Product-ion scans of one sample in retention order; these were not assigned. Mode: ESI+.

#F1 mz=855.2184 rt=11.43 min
147.0690 41
175.9601 31
216.9230 76
223.0637 45
226.9551 80
281.0546 35
286.8412 27
299.0647 37
341.0166 32
355.0719 100
356.0680 80
357.0670 72
358.0706 33
360.0354 33
362.9349 28
371.1014 88
372.0991 84
373.0929 53
429.0944 44
430.0897 69
431.0909 47
441.1916 33
442.2598 30
445.1163 56
446.1279 35
793.7926 27

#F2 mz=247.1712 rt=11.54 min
83.0620 7
107.0614 11
124.0879 100
148.0885 10
165.1155 6

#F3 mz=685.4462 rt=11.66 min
137.0579 10
158.9646 8
216.9256 16
226.9532 10
344.8636 6
480.9765 5
685.4376 100

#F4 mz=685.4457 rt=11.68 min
80.9478 4
90.9776 4
216.9236 7
218.9204 8
226.9518 15
259.1379 4
269.8672 3
274.8863 3
437.2093 3
456.2420 4
465.0088 3
685.4354 100

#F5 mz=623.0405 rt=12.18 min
158.9628 11
184.8866 4
200.9508 4
216.9241 12
226.9542 13
289.9414 4
311.9513 7
331.9561 5
351.9567 5
393.9694 9
413.9765 6
414.9625 5
415.9748 7
455.9858 10
457.9889 4
475.9938 11
477.9904 21
540.0053 68
541.0063 11
558.0167 23
623.0322 100

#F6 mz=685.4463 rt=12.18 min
64.9790 56
158.9651 100
206.8972 36
216.9180 86
218.9163 54
226.9520 80
242.8472 56
274.8818 43
291.8682 37
294.9855 38
311.1086 40
480.8365 39
495.2526 43

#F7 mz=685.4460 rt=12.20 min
107.9648 6
158.9639 6
179.1060 7
184.8907 5
208.8973 5
216.9181 10
218.9235 5
226.9520 23
243.9402 4
685.4366 100

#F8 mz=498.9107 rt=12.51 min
80.9510 8
90.9767 10
123.0456 5
124.0519 6
153.0537 6
156.9881 13
158.9642 43
195.0981 8
197.0790 8
207.9628 7
216.9239 10
226.9525 100
237.1079 7
287.1519 7
294.9422 8
296.8686 8
382.7973 7
497.2308 13
497.2774 12

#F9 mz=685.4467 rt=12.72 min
158.9654 12
216.9264 19
218.9227 5
226.9549 12
239.1231 4
277.1424 7
515.3275 4
683.6309 5
685.4380 100

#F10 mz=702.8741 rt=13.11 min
158.9645 13
216.9237 7
226.9527 100
294.9425 5
362.9244 26
430.9164 11

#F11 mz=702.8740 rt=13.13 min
90.9777 5
158.9654 16
226.9525 100
362.9278 18
430.9119 8

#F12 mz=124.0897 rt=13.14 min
65.0404 15
77.0395 29
78.0426 8
79.0550 44
80.0519 12
81.0323 5
81.0690 6
91.0453 8
94.0665 9
95.0492 12
105.0458 17
106.0658 100
107.0739 46
120.0822 67
121.0893 85
122.0973 73

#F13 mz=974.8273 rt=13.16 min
90.9780 16
158.9637 9
218.9202 5
226.9223 6
226.9529 82
228.9606 6
294.9382 38
362.9284 47
363.9312 11
430.9152 100
431.9249 6
498.9004 40
499.9064 7
532.8436 5
566.8874 71
567.8853 9
634.8779 29
638.8062 7
640.8074 5
702.8562 24
744.8118 6
770.8504 8
914.7896 5

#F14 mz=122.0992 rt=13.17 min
77.0402 24
79.0550 42
80.0532 6
92.0486 5
93.0685 5
94.0667 5
95.0509 8
105.0473 11
106.0662 100
107.0737 52
120.0815 52
122.0978 63

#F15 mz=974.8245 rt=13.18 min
90.9773 6
158.9665 21
226.9517 62
242.9259 4
294.9447 11
352.8980 4
362.9274 70
430.9140 100
498.9014 44
566.8899 52
567.8870 4
634.8813 19
635.8835 6
702.8600 15
703.8531 5
770.8486 6
844.8143 4

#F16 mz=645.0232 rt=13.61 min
192.9139 65
230.8892 100
250.9395 47
622.0150 54

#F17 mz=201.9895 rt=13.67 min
55.9360 11
70.9593 6
71.9300 15
72.9386 100
74.9338 11
84.9635 7
88.9690 7
89.9407 11
90.9492 27
97.9709 8
113.9638 21
117.9373 7
128.9287 7
128.9548 14
131.9753 32
133.9908 8
141.9704 8
146.9610 10
149.9893 6
158.9738 7
177.8679 5
183.8524 6
187.9286 5

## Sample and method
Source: Homo sapiens
Mass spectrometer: maXis
Preparation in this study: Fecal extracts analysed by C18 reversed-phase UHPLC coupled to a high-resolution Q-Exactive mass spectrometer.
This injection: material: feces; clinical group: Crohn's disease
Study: IBD Severity Part 2 Human Samples
